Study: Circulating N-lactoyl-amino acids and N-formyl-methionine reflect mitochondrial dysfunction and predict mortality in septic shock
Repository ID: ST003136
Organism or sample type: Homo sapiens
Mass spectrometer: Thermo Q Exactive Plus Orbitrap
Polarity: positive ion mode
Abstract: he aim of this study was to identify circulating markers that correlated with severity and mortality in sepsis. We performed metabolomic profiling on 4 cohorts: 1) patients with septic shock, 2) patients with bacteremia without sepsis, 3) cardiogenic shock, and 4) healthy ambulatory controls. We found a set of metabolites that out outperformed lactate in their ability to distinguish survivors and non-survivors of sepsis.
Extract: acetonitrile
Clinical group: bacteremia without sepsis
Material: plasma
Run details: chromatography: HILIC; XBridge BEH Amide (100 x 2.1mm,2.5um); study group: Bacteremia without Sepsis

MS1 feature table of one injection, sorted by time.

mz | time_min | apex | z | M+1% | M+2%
241.154 | 5.70 | 2.8e5 | - | - | -
83.060 | 5.70 | 2.6e5 | - | - | -
125.021 | 5.72 | 1.4e6 | - | - | -
246.032 | 5.72 | 1.1e6 | - | - | -
472.940 | 5.72 | 1.1e6 | - | - | -
182.058 | 5.72 | 1.0e6 | - | - | -
266.923 | 5.72 | 9.9e5 | - | - | -
137.029 | 5.72 | 9.8e5 | - | - | -
168.946 | 5.72 | 8.6e5 | - | - | -
282.071 | 5.72 | 8.5e5 | - | - | -
122.964 | 5.72 | 7.2e5 | - | - | -
291.127 | 5.72 | 6.8e5 | - | - | -
170.058 | 5.72 | 5.6e5 | - | - | -
368.973 | 5.72 | 5.4e5 | - | - | -
348.100 | 5.72 | 4.9e5 | - | - | -
274.910 | 5.72 | 3.4e5 | - | - | -
124.073 | 5.74 | 1.4e6 | - | - | -
76.039 | 5.74 | 1.2e6 | - | - | -
554.942 | 5.74 | 9.8e5 | - | - | -
244.006 | 5.74 | 9.4e5 | - | - | -
299.983 | 5.74 | 9.2e5 | - | - | -
135.977 | 5.74 | 9.0e5 | - | - | -
134.019 | 5.74 | 6.6e5 | - | - | -
78.046 | 5.74 | 6.3e5 | - | - | -
166.084 | 5.74 | 5.0e5 | - | - | -
140.047 | 5.74 | 4.6e5 | - | - | -
357.156 | 5.74 | 4.4e5 | - | - | -
176.029 | 5.74 | 4.4e5 | - | - | -
430.103 | 5.74 | 3.8e5 | - | - | -
335.095 | 5.74 | 3.5e5 | - | - | -
159.996 | 5.74 | 3.4e5 | - | - | -
574.044 | 5.74 | 3.1e5 | - | - | -
137.984 | 5.74 | 2.7e5 | - | - | -
463.989 | 5.74 | 2.4e5 | - | - | -
298.025 | 5.74 | 2.2e5 | - | - | -
471.976 | 5.76 | 1.3e6 | - | - | -
309.977 | 5.76 | 1.2e6 | - | - | -
776.027 | 5.76 | 1.2e6 | 1 | 20 | 41
612.984 | 5.76 | 1.1e6 | - | - | -
204.013 | 5.76 | 1.0e6 | - | - | -
717.985 | 5.76 | 9.6e5 | - | - | -
614.027 | 5.76 | 8.9e5 | - | - | -
172.980 | 5.76 | 8.0e5 | - | - | -
534.493 | 5.76 | 7.2e5 | 1 | 50 | -
858.030 | 5.76 | 7.2e5 | - | - | -
546.475 | 5.76 | 7.0e5 | - | - | -
555.986 | 5.76 | 7.0e5 | - | - | -
575.976 | 5.76 | 6.9e5 | - | - | -
799.988 | 5.76 | 6.8e5 | - | - | -
299.020 | 5.76 | 6.6e5 | - | - | -
391.980 | 5.76 | 5.9e5 | - | - | -
257.143 | 5.76 | 5.9e5 | - | - | -
156.042 | 5.76 | 5.7e5 | - | - | -
694.986 | 5.76 | 5.6e5 | - | - | -
669.478 | 5.76 | 5.3e5 | - | - | -
637.988 | 5.76 | 5.0e5 | - | - | -
473.983 | 5.76 | 5.0e5 | - | - | -
710.480 | 5.76 | 5.0e5 | - | - | -
587.475 | 5.76 | 4.8e5 | - | - | -
776.989 | 5.76 | 4.8e5 | - | - | -
582.994 | 5.76 | 4.4e5 | - | - | -
301.027 | 5.76 | 4.1e5 | - | - | -
940.032 | 5.76 | 3.4e5 | - | - | -
860.036 | 5.76 | 3.2e5 | - | - | -
104.980 | 5.76 | 3.1e5 | - | - | -
347.963 | 5.76 | 3.0e5 | - | - | -
659.943 | 5.76 | 3.0e5 | - | - | -
640.458 | 5.76 | 2.5e5 | - | - | -
719.989 | 5.76 | 2.5e5 | - | - | -
406.131 | 5.76 | 2.4e5 | - | - | -
858.992 | 5.76 | 2.0e5 | - | - | -
575.494 | 5.78 | 1.0e6 | 1 | 36 | -
418.988 | 5.78 | 8.4e5 | - | - | -
616.496 | 5.78 | 6.9e5 | - | - | -
657.498 | 5.78 | 5.8e5 | - | - | -
698.498 | 5.78 | 5.1e5 | - | - | -
186.982 | 5.78 | 4.5e5 | - | - | -
751.481 | 5.78 | 4.4e5 | - | - | -
739.501 | 5.78 | 3.9e5 | - | - | -
881.990 | 5.78 | 3.9e5 | - | - | -
628.476 | 5.78 | 3.8e5 | - | - | -
406.005 | 5.78 | 3.6e5 | - | - | -
486.488 | 5.78 | 3.2e5 | - | - | -
575.996 | 5.78 | 3.1e5 | - | - | -
792.482 | 5.78 | 3.1e5 | - | - | -
108.249 | 5.78 | 1.7e5 | - | - | -
263.073 | 5.80 | 6.3e5 | - | - | -
867.481 | 5.80 | 5.7e5 | - | - | -
978.002 | 5.80 | 3.3e5 | - | - | -
761.518 | 5.80 | 2.9e5 | - | - | -
534.975 | 5.80 | 2.8e5 | - | - | -
710.960 | 5.80 | 2.5e5 | - | - | -
84.554 | 5.80 | 1.4e5 | - | - | -
867.984 | 5.82 | 1.1e6 | - | - | -
813.999 | 5.82 | 1.1e6 | 2 | 54 | -
825.979 | 5.82 | 1.1e6 | 2 | 65 | -
650.494 | 5.82 | 9.7e5 | 2 | 41 | -
855.000 | 5.82 | 9.6e5 | - | - | -
907.982 | 5.82 | 9.5e5 | - | - | -
228.022 | 5.82 | 8.9e5 | - | - | -
75.444 | 5.82 | 8.7e5 | - | - | -
336.986 | 5.82 | 8.7e5 | - | - | -
732.497 | 5.82 | 8.4e5 | 2 | 51 | -
350.979 | 5.82 | 8.2e5 | - | - | -
937.003 | 5.82 | 7.3e5 | - | - | -
500.991 | 5.82 | 7.2e5 | - | - | -
720.015 | 5.82 | 6.9e5 | 2 | 47 | -
785.478 | 5.82 | 6.9e5 | - | - | -
703.475 | 5.82 | 6.7e5 | - | - | -
802.019 | 5.82 | 6.3e5 | - | - | -
432.973 | 5.82 | 5.9e5 | - | - | -
884.021 | 5.82 | 5.6e5 | - | - | -
84.556 | 5.82 | 4.8e5 | - | - | -
251.983 | 5.82 | 4.2e5 | - | - | -
908.483 | 5.82 | 4.1e5 | - | - | -
78.107 | 5.82 | 4.1e5 | - | - | -
949.485 | 5.82 | 3.9e5 | - | - | -
351.030 | 5.82 | 3.3e5 | - | - | -
704.979 | 5.82 | 3.2e5 | - | - | -
961.464 | 5.82 | 3.1e5 | - | - | -
93.667 | 5.82 | 2.9e5 | - | - | -
747.001 | 5.82 | 2.8e5 | - | - | -
896.502 | 5.82 | 2.7e5 | - | - | -
802.519 | 5.82 | 2.7e5 | - | - | -
616.977 | 5.82 | 2.2e5 | - | - | -
87.218 | 5.82 | 2.2e5 | - | - | -
203.053 | 5.82 | 2.2e5 | - | - | -
745.623 | 5.82 | 2.2e5 | - | - | -
613.987 | 5.82 | 2.0e5 | - | - | -
360.946 | 5.82 | 1.9e5 | - | - | -
87.749 | 5.82 | 1.8e5 | - | - | -
225.034 | 5.82 | 1.8e5 | - | - | -
609.492 | 5.84 | 1.2e6 | - | - | -
691.495 | 5.84 | 9.4e5 | 2 | 44 | -
896.000 | 5.84 | 8.1e5 | - | - | -
744.476 | 5.84 | 7.1e5 | - | - | -
638.011 | 5.84 | 5.9e5 | - | - | -
773.499 | 5.84 | 5.4e5 | 2 | 52 | -
855.501 | 5.84 | 4.7e5 | - | - | -
374.023 | 5.84 | 4.5e5 | - | - | -
679.514 | 5.84 | 3.4e5 | - | - | -
469.090 | 5.84 | 3.3e5 | - | - | -
920.464 | 5.84 | 3.3e5 | - | - | -
937.503 | 5.84 | 2.3e5 | - | - | -
606.955 | 5.84 | 1.8e5 | - | - | -
415.959 | 5.84 | 1.5e5 | - | - | -
919.962 | 5.86 | 6.2e5 | - | - | -
188.035 | 5.86 | 5.7e5 | - | - | -
210.017 | 5.86 | 5.7e5 | - | - | -
104.986 | 5.86 | 5.1e5 | - | - | -
244.954 | 5.86 | 4.4e5 | - | - | -
360.150 | 5.86 | 3.7e5 | - | - | -
166.053 | 5.86 | 2.9e5 | - | - | -
989.983 | 5.86 | 2.8e5 | - | - | -
333.139 | 5.87 | 1.1e6 | - | - | -
447.108 | 5.87 | 8.0e5 | - | - | -
90.977 | 5.87 | 7.1e5 | - | - | -
927.027 | 5.87 | 2.8e5 | - | - | -
898.022 | 5.87 | 2.8e5 | - | - | -
847.064 | 5.89 | 1.4e6 | - | - | -
529.010 | 5.89 | 1.4e6 | - | - | -
611.013 | 5.89 | 1.3e6 | - | - | -
687.103 | 5.89 | 1.2e6 | - | - | -
377.028 | 5.89 | 9.9e5 | - | - | -
929.066 | 5.89 | 8.5e5 | - | - | -
207.014 | 5.89 | 8.4e5 | - | - | -
693.016 | 5.89 | 7.5e5 | - | - | -
871.026 | 5.89 | 7.0e5 | - | - | -
268.975 | 5.89 | 6.6e5 | - | - | -
745.998 | 5.89 | 6.4e5 | - | - | -
192.037 | 5.89 | 5.6e5 | - | - | -
704.999 | 5.89 | 5.6e5 | - | - | -
603.034 | 5.89 | 5.0e5 | - | - | -
828.000 | 5.89 | 4.8e5 | - | - | -
371.020 | 5.89 | 4.7e5 | - | - | -
552.971 | 5.89 | 4.6e5 | - | - | -
730.979 | 5.89 | 4.6e5 | - | - | -
634.975 | 5.89 | 3.9e5 | - | - | -
511.970 | 5.89 | 3.5e5 | - | - | -
269.044 | 5.89 | 3.5e5 | - | - | -
757.978 | 5.89 | 3.1e5 | - | - | -
255.986 | 5.89 | 3.1e5 | - | - | -
693.517 | 5.89 | 3.1e5 | - | - | -
857.020 | 5.89 | 2.9e5 | - | - | -
623.496 | 5.89 | 2.7e5 | - | - | -
734.518 | 5.89 | 2.6e5 | - | - | -
664.497 | 5.89 | 2.6e5 | - | - | -
171.149 | 5.89 | 2.2e5 | - | - | -
123.053 | 5.89 | 2.2e5 | - | - | -
514.976 | 5.89 | 2.0e5 | - | - | -
80.948 | 5.89 | 1.9e5 | - | - | -
570.011 | 5.91 | 1.3e6 | - | - | -
581.992 | 5.91 | 1.1e6 | - | - | -
359.091 | 5.91 | 1.1e6 | - | - | -
789.021 | 5.91 | 1.1e6 | - | - | -
523.097 | 5.91 | 1.1e6 | - | - | -
540.991 | 5.91 | 1.0e6 | - | - | -
663.995 | 5.91 | 9.6e5 | - | - | -
253.015 | 5.91 | 9.2e5 | - | - | -
605.099 | 5.91 | 8.6e5 | - | - | -
652.015 | 5.91 | 8.5e5 | - | - | -
459.030 | 5.91 | 8.4e5 | - | - | -
622.996 | 5.91 | 7.7e5 | - | - | -
499.989 | 5.91 | 6.8e5 | - | - | -
541.033 | 5.91 | 6.8e5 | - | - | -
769.106 | 5.91 | 4.9e5 | - | - | -
675.975 | 5.91 | 4.4e5 | - | - | -
816.020 | 5.91 | 4.1e5 | - | - | -
570.513 | 5.91 | 4.0e5 | - | - | -
716.977 | 5.91 | 3.9e5 | - | - | -
613.035 | 5.91 | 3.8e5 | - | - | -
775.017 | 5.91 | 3.6e5 | - | - | -
488.009 | 5.91 | 3.5e5 | - | - | -
648.977 | 5.91 | 3.3e5 | - | - | -
582.494 | 5.91 | 3.3e5 | - | - | -
318.986 | 5.91 | 2.6e5 | - | - | -
171.076 | 5.91 | 2.4e5 | - | - | -
652.514 | 5.91 | 2.3e5 | - | - | -
282.043 | 5.93 | 1.3e6 | - | - | -
358.179 | 5.93 | 9.0e5 | - | - | -
380.161 | 5.93 | 8.8e5 | - | - | -
734.017 | 5.93 | 7.1e5 | - | - | -
446.133 | 5.93 | 5.8e5 | - | - | -
268.970 | 5.93 | 5.1e5 | - | - | -
593.972 | 5.93 | 4.9e5 | - | - | -
528.053 | 5.93 | 4.9e5 | - | - | -
468.115 | 5.93 | 4.8e5 | - | - | -
101.071 | 5.93 | 4.6e5 | - | - | -
105.028 | 5.93 | 4.3e5 | - | - | -
268.854 | 5.93 | 4.2e5 | - | - | -
400.989 | 5.93 | 4.1e5 | - | - | -
424.151 | 5.93 | 3.7e5 | - | - | -
402.169 | 5.93 | 3.7e5 | - | - | -
786.997 | 5.93 | 3.0e5 | - | - | -
921.984 | 5.93 | 2.3e5 | - | - | -
560.981 | 5.93 | 2.0e5 | - | - | -
102.055 | 5.93 | 1.7e5 | - | - | -
364.046 | 5.95 | 9.1e5 | - | - | -
110.071 | 5.95 | 8.0e5 | - | - | -
446.049 | 5.95 | 5.8e5 | - | - | -
304.026 | 5.95 | 3.9e5 | - | - | -
212.972 | 5.95 | 3.1e5 | - | - | -
692.058 | 5.95 | 2.6e5 | - | - | -
128.946 | 5.95 | 2.5e5 | - | - | -
554.998 | 5.95 | 2.2e5 | - | - | -
128.948 | 5.97 | 7.2e5 | - | - | -
399.032 | 5.97 | 6.4e5 | - | - | -
340.991 | 5.97 | 5.2e5 | - | - | -
642.031 | 5.97 | 4.3e5 | - | - | -
610.055 | 5.97 | 4.1e5 | - | - | -
501.987 | 5.97 | 2.8e5 | - | - | -
186.966 | 5.97 | 2.3e5 | - | - | -
235.027 | 5.99 | 1.2e6 | - | - | -
109.060 | 5.99 | 1.1e6 | - | - | -
106.050 | 5.99 | 9.5e5 | - | - | -
396.022 | 5.99 | 8.6e5 | - | - | -
241.154 | 5.99 | 8.2e5 | - | - | -
478.025 | 5.99 | 7.7e5 | - | - | -
505.036 | 5.99 | 6.5e5 | - | - | -
87.977 | 5.99 | 6.3e5 | - | - | -
481.036 | 5.99 | 5.9e5 | - | - | -
337.981 | 5.99 | 5.8e5 | - | - | -
253.999 | 5.99 | 5.7e5 | - | - | -
560.029 | 5.99 | 5.3e5 | - | - | -
419.983 | 5.99 | 4.6e5 | - | - | -
257.009 | 5.99 | 4.5e5 | - | - | -
563.038 | 5.99 | 4.4e5 | - | - | -
422.994 | 5.99 | 4.4e5 | - | - | -
645.041 | 5.99 | 3.3e5 | - | - | -
263.137 | 5.99 | 3.3e5 | - | - | -
78.106 | 5.99 | 3.2e5 | - | - | -
284.053 | 5.99 | 1.6e5 | - | - | -
727.043 | 5.99 | 1.5e5 | - | - | -
280.092 | 6.01 | 9.9e5 | - | - | -
423.033 | 6.01 | 7.2e5 | - | - | -
187.007 | 6.01 | 5.8e5 | - | - | -
587.040 | 6.01 | 5.2e5 | - | - | -
362.094 | 6.01 | 5.0e5 | - | - | -
281.009 | 6.01 | 4.7e5 | - | - | -
446.995 | 6.01 | 4.1e5 | - | - | -
199.006 | 6.01 | 3.9e5 | - | - | -
128.960 | 6.01 | 3.6e5 | - | - | -
364.992 | 6.01 | 3.1e5 | - | - | -
255.978 | 6.01 | 1.8e5 | - | - | -
575.976 | 6.01 | 1.5e5 | - | - | -
250.102 | 6.03 | 1.3e6 | - | - | -
414.108 | 6.03 | 4.7e5 | - | - | -
109.026 | 6.03 | 4.2e5 | - | - | -
403.019 | 6.03 | 3.8e5 | - | - | -
260.074 | 6.03 | 3.2e5 | - | - | -
868.957 | 6.03 | 1.9e5 | - | - | -
217.082 | 6.05 | 1.1e6 | - | - | -
239.064 | 6.05 | 1.0e6 | - | - | -
321.017 | 6.05 | 9.9e5 | - | - | -
283.027 | 6.05 | 7.2e5 | - | - | -
365.031 | 6.05 | 4.7e5 | - | - | -
178.009 | 6.05 | 3.3e5 | - | - | -
323.020 | 6.05 | 2.0e5 | - | - | -
442.950 | 6.05 | 2.0e5 | - | - | -
902.922 | 6.07 | 4.7e5 | - | - | -
104.976 | 6.07 | 2.2e5 | - | - | -
624.070 | 6.07 | 2.0e5 | - | - | -
870.936 | 6.07 | 1.4e5 | - | - | -
331.111 | 6.09 | 6.6e5 | - | - | -
378.062 | 6.09 | 5.8e5 | - | - | -
192.024 | 6.09 | 5.5e5 | - | - | -
504.888 | 6.09 | 4.6e5 | - | - | -
309.129 | 6.09 | 4.4e5 | - | - | -
460.065 | 6.09 | 2.3e5 | - | - | -
199.990 | 6.09 | 2.0e5 | - | - | -
214.056 | 6.10 | 1.4e6 | - | - | -
466.076 | 6.10 | 8.5e5 | - | - | -
533.908 | 6.10 | 7.9e5 | - | - | -
630.082 | 6.10 | 6.6e5 | - | - | -
145.049 | 6.10 | 5.9e5 | - | - | -
105.004 | 6.10 | 5.8e5 | - | - | -
586.891 | 6.10 | 5.7e5 | - | - | -
353.093 | 6.10 | 4.4e5 | - | - | -
324.052 | 6.10 | 4.0e5 | - | - | -
214.006 | 6.10 | 3.9e5 | - | - | -
269.048 | 6.10 | 3.5e5 | - | - | -
269.030 | 6.10 | 3.3e5 | - | - | -
481.428 | 6.10 | 3.1e5 | - | - | -
226.976 | 6.10 | 3.0e5 | - | - | -
163.060 | 6.10 | 2.9e5 | - | - | -
187.024 | 6.10 | 2.6e5 | - | - | -
113.071 | 6.10 | 2.5e5 | - | - | -
268.945 | 6.10 | 2.1e5 | - | - | -
635.075 | 6.10 | 1.8e5 | - | - | -
128.962 | 6.10 | 1.8e5 | - | - | -
844.879 | 6.10 | 1.6e5 | - | - | -
128.937 | 6.10 | 1.5e5 | - | - | -
459.921 | 6.10 | 1.3e5 | - | - | -
129.957 | 6.12 | 1.4e6 | - | - | -
469.090 | 6.12 | 1.0e6 | - | - | -
548.079 | 6.12 | 7.8e5 | - | - | -
325.112 | 6.12 | 6.6e5 | - | - | -
296.060 | 6.12 | 4.4e5 | - | - | -
408.034 | 6.12 | 4.2e5 | - | - | -
127.039 | 6.12 | 4.1e5 | - | - | -
152.079 | 6.12 | 3.9e5 | - | - | -
104.980 | 6.12 | 3.6e5 | - | - | -
97.028 | 6.12 | 3.6e5 | - | - | -
289.092 | 6.12 | 3.1e5 | - | - | -
712.084 | 6.12 | 3.0e5 | - | - | -
85.028 | 6.12 | 3.0e5 | - | - | -
428.124 | 6.12 | 2.9e5 | - | - | -
522.430 | 6.12 | 2.7e5 | - | - | -
342.139 | 6.12 | 2.4e5 | - | - | -
207.024 | 6.12 | 2.0e5 | - | - | -
833.901 | 6.12 | 1.7e5 | - | - | -
520.944 | 6.12 | 1.7e5 | - | - | -
264.118 | 6.14 | 1.2e6 | - | - | -
128.957 | 6.14 | 9.2e5 | - | - | -
128.949 | 6.14 | 8.6e5 | - | - | -
529.111 | 6.14 | 7.3e5 | - | - | -
551.093 | 6.14 | 6.9e5 | - | - | -
633.096 | 6.14 | 3.4e5 | - | - | -
545.889 | 6.14 | 3.2e5 | - | - | -
791.898 | 6.14 | 3.0e5 | - | - | -
123.042 | 6.14 | 2.5e5 | - | - | -
715.098 | 6.14 | 2.4e5 | - | - | -
575.053 | 6.14 | 2.0e5 | - | - | -
333.956 | 6.16 | 3.8e5 | - | - | -
564.909 | 6.16 | 2.6e5 | - | - | -
105.008 | 6.16 | 2.5e5 | - | - | -
482.906 | 6.16 | 2.4e5 | - | - | -
762.877 | 6.16 | 2.3e5 | - | - | -
415.958 | 6.16 | 2.3e5 | - | - | -
541.951 | 6.16 | 2.0e5 | - | - | -
106.971 | 6.16 | 1.8e5 | - | - | -
308.990 | 6.16 | 1.6e5 | - | - | -
572.961 | 6.16 | 1.2e5 | - | - | -
728.914 | 6.18 | 4.7e5 | - | - | -
914.901 | 6.18 | 4.2e5 | - | - | -
604.432 | 6.18 | 4.1e5 | - | - | -
955.903 | 6.18 | 3.7e5 | - | - | -
563.431 | 6.18 | 3.5e5 | - | - | -
245.063 | 6.18 | 3.2e5 | - | - | -
187.012 | 6.18 | 2.5e5 | - | - | -
926.883 | 6.18 | 2.1e5 | - | - | -
636.945 | 6.18 | 1.3e5 | - | - | -
376.941 | 6.20 | 1.4e6 | - | - | -
75.444 | 6.20 | 7.1e5 | - | - | -
518.966 | 6.20 | 6.0e5 | - | - | -
838.462 | 6.20 | 5.8e5 | 2 | 66 | -
105.027 | 6.20 | 5.3e5 | - | - | -
768.439 | 6.20 | 5.1e5 | - | - | -
269.143 | 6.20 | 4.2e5 | - | - | -
278.944 | 6.20 | 3.3e5 | - | - | -
87.218 | 6.20 | 2.7e5 | - | - | -
451.905 | 6.20 | 2.6e5 | - | - | -
187.080 | 6.20 | 2.5e5 | - | - | -
761.517 | 6.20 | 2.4e5 | - | - | -
96.329 | 6.20 | 1.9e5 | - | - | -
434.984 | 6.20 | 1.8e5 | - | - | -
129.002 | 6.20 | 1.6e5 | - | - | -
268.979 | 6.22 | 1.4e6 | - | - | -
767.937 | 6.22 | 1.3e6 | - | - | -
685.934 | 6.22 | 1.3e6 | 1 | 13 | -
